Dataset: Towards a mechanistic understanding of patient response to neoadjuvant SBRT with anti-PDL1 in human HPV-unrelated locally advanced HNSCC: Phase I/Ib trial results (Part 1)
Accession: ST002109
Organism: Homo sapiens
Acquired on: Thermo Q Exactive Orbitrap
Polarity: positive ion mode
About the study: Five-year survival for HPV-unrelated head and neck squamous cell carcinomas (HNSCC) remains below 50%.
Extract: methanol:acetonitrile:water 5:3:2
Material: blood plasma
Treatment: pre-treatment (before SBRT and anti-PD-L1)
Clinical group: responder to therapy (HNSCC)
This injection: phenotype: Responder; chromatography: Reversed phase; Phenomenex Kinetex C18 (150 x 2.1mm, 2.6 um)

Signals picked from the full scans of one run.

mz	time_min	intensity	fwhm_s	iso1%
124.041	0.58	2.8e6	3	6
130.086	0.58	2.7e6	3	-
118.035	0.58	2.4e6	3	14
83.039	0.58	2.1e6	3	-
257.977	0.58	2.1e6	2	12
280.993	0.58	2.0e6	2	10
204.957	0.58	1.8e6	2	10
74.531	0.58	1.5e6	2	-
74.033	0.58	1.3e6	2	-
116.071	0.58	1.2e6	2	-
101.026	0.58	1.1e6	3	-
216.951	0.58	9.3e5	2	-
94.544	0.58	8.4e5	2	-
133.097	0.58	7.8e5	3	-
74.034	0.58	7.3e5	2	-
114.559	0.58	7.2e5	2	-
95.546	0.58	6.9e5	2	-
307.954	0.58	6.4e5	2	-
234.961	0.58	5.6e5	2	-
198.940	0.58	4.8e5	2	-
318.937	0.58	4.6e5	2	-
86.993	0.58	4.2e5	3	-
71.530	0.58	3.9e5	3	-
68.983	0.58	3.4e5	3	-
156.014	0.58	3.3e5	3	-
266.927	0.58	6.3e5	2	-
102.034	0.59	1.4e8	2	0
90.526	0.59	1.0e8	2	0
81.521	0.59	5.0e7	1	-
167.013	0.59	4.5e7	2	5
125.986	0.59	4.0e7	2	3
79.019	0.59	3.3e7	2	-
143.997	0.59	2.8e7	2	3
70.013	0.59	2.2e7	1	-
99.532	0.59	1.5e7	2	-
111.040	0.59	1.4e7	2	-
102.536	0.59	1.3e7	2	-
97.992	0.59	9.8e6	1	-
122.547	0.59	9.6e6	2	-
139.018	0.59	8.5e6	1	5
88.024	0.59	7.1e6	2	-
255.944	0.59	7.1e6	1	4
91.028	0.59	6.4e6	2	-
102.971	0.59	5.1e6	2	-
84.960	0.59	4.2e6	2	-
120.981	0.59	4.1e6	1	-
116.002	0.59	3.9e6	1	-
232.928	0.59	3.4e6	1	-
152.947	0.59	3.2e6	2	-
82.023	0.59	3.1e6	1	-
350.892	0.59	3.1e6	2	-
282.905	0.59	2.7e6	1	-
296.970	0.59	2.5e6	1	-
156.077	0.59	2.3e6	4	7
208.039	0.59	2.3e6	2	-
162.007	0.59	1.9e6	2	-
273.954	0.59	1.7e6	1	-
214.917	0.59	1.7e6	1	-
185.023	0.59	1.7e6	2	-
272.944	0.59	1.7e6	3	13
79.520	0.59	1.4e6	2	-
104.524	0.59	1.3e6	2	-
250.939	0.59	1.3e6	1	-
334.915	0.59	1.3e6	2	-
83.518	0.59	1.3e6	1	-
103.032	0.59	1.2e6	1	-
93.016	0.59	1.2e6	1	-
323.931	0.59	1.1e6	1	-
402.902	0.59	1.1e6	2	13
91.025	0.59	1.1e6	2	-
171.006	0.59	1.1e6	2	-
548.837	0.59	1.1e6	1	-
70.515	0.59	9.7e5	2	-
385.902	0.59	9.6e5	1	-
480.850	0.59	8.9e5	1	-
412.862	0.59	8.1e5	1	-
129.979	0.59	8.0e5	2	-
434.853	0.59	7.6e5	1	-
470.889	0.59	7.4e5	2	-
340.932	0.59	7.1e5	2	-
171.992	0.59	7.1e5	2	-
91.525	0.59	6.8e5	2	-
147.990	0.59	6.8e5	2	-
81.015	0.59	6.3e5	2	-
570.828	0.59	5.4e5	1	-
72.010	0.59	5.2e5	2	-
464.873	0.59	5.1e5	1	-
538.877	0.59	4.9e5	2	-
369.924	0.59	4.8e5	2	-
82.020	0.59	4.7e5	2	-
109.042	0.59	4.7e5	2	-
284.938	0.59	4.6e5	2	-
261.961	0.59	4.4e5	1	-
101.528	0.59	4.3e5	2	-
170.092	0.59	4.0e5	5	-
97.534	0.59	4.0e5	2	-
600.848	0.59	3.9e5	1	-
111.537	0.59	3.8e5	2	-
532.861	0.59	3.8e5	1	-
113.036	0.59	3.3e5	2	-
501.086	0.59	3.3e5	4	47
332.948	0.59	3.3e5	2	-
180.044	0.59	3.1e5	2	-
288.922	0.59	1.2e7	1	4
220.934	0.59	9.4e6	2	4
304.896	0.59	5.4e6	1	-
424.896	0.59	3.5e6	2	6
356.909	0.59	3.3e6	2	-
193.974	0.59	3.0e6	2	-
418.879	0.59	2.4e6	2	-
492.884	0.59	2.4e6	2	10
440.870	0.59	2.0e6	2	-
486.867	0.59	1.8e6	1	-
372.883	0.59	1.8e6	2	-
170.958	0.59	1.8e6	2	-
560.871	0.59	1.6e6	2	7
508.858	0.59	1.5e6	2	-
554.854	0.59	1.4e6	1	-
111.541	0.59	1.3e6	2	-
622.841	0.59	1.2e6	1	-
320.870	0.59	1.2e6	2	-
576.845	0.59	1.1e6	2	-
628.858	0.59	1.1e6	2	-
644.832	0.59	9.9e5	2	-
236.908	0.59	9.1e5	1	-
690.828	0.59	9.0e5	1	-
502.841	0.59	7.8e5	1	-
366.866	0.59	7.2e5	1	-
780.807	0.59	7.1e5	2	-
764.832	0.59	7.1e5	2	-
758.815	0.59	7.0e5	1	-
638.815	0.59	6.1e5	1	-
408.919	0.59	6.1e5	2	-
706.803	0.59	5.1e5	1	-
826.802	0.59	4.8e5	1	-
456.844	0.59	4.6e5	2	-
388.857	0.59	4.3e5	2	-
575.105	0.59	4.3e5	4	50
774.789	0.59	4.2e5	1	-
832.820	0.59	3.9e5	2	-
660.806	0.59	3.7e5	2	-
820.784	0.59	3.7e5	1	-
842.776	0.59	3.4e5	1	-
476.906	0.59	3.3e5	3	-
524.832	0.59	3.2e5	2	-
559.131	0.59	3.2e5	4	48
185.042	0.59	3.2e5	4	-
67.511	0.59	3.1e5	2	-
592.819	0.59	3.1e5	2	-
696.845	0.60	7.5e5	2	-
712.820	0.60	6.7e5	2	28
848.794	0.60	3.6e5	2	-
916.781	0.60	3.2e5	2	-
105.043	0.60	3.1e5	3	-
702.863	0.61	1.9e6	2	10
770.850	0.61	1.3e6	2	-
838.837	0.61	9.9e5	2	17
191.077	0.61	6.7e5	4	-
132.003	0.61	5.9e5	3	-
169.095	0.61	4.0e5	5	-
226.951	0.61	4.8e7	2	4
242.925	0.61	3.5e7	2	3
90.977	0.61	3.0e7	3	1
158.964	0.61	1.6e7	2	2
258.899	0.61	1.0e7	2	3
446.887	0.61	8.3e6	2	6
430.913	0.61	8.1e6	2	7
378.900	0.61	7.8e6	2	6
362.926	0.61	7.6e6	2	6
106.951	0.61	7.0e6	2	1
514.875	0.61	5.1e6	2	9
498.901	0.61	4.7e6	2	8
310.912	0.61	4.3e6	2	5
462.861	0.61	4.1e6	2	7
582.862	0.61	4.0e6	2	9
394.874	0.61	3.8e6	2	5
294.939	0.61	3.5e6	2	4
650.849	0.61	3.5e6	2	11
566.888	0.61	3.3e6	2	9
718.836	0.61	2.9e6	2	13
530.849	0.61	2.7e6	2	8
634.875	0.61	2.5e6	2	12
598.836	0.61	2.2e6	2	13
326.886	0.61	2.1e6	2	-
786.824	0.61	2.1e6	2	15
274.873	0.61	2.1e6	2	-
666.823	0.61	2.0e6	2	13
734.810	0.61	1.9e6	2	14
802.798	0.61	1.7e6	2	20
854.811	0.61	1.6e6	2	18
124.923	0.61	1.5e6	2	-
870.785	0.61	1.3e6	1	23
478.835	0.61	1.2e6	2	-
922.799	0.61	9.1e5	2	15
682.797	0.61	8.8e5	1	-
614.810	0.61	8.4e5	2	-
410.848	0.61	7.9e5	2	-
818.772	0.61	7.7e5	1	-
546.823	0.61	7.2e5	2	-
938.773	0.61	6.6e5	2	25
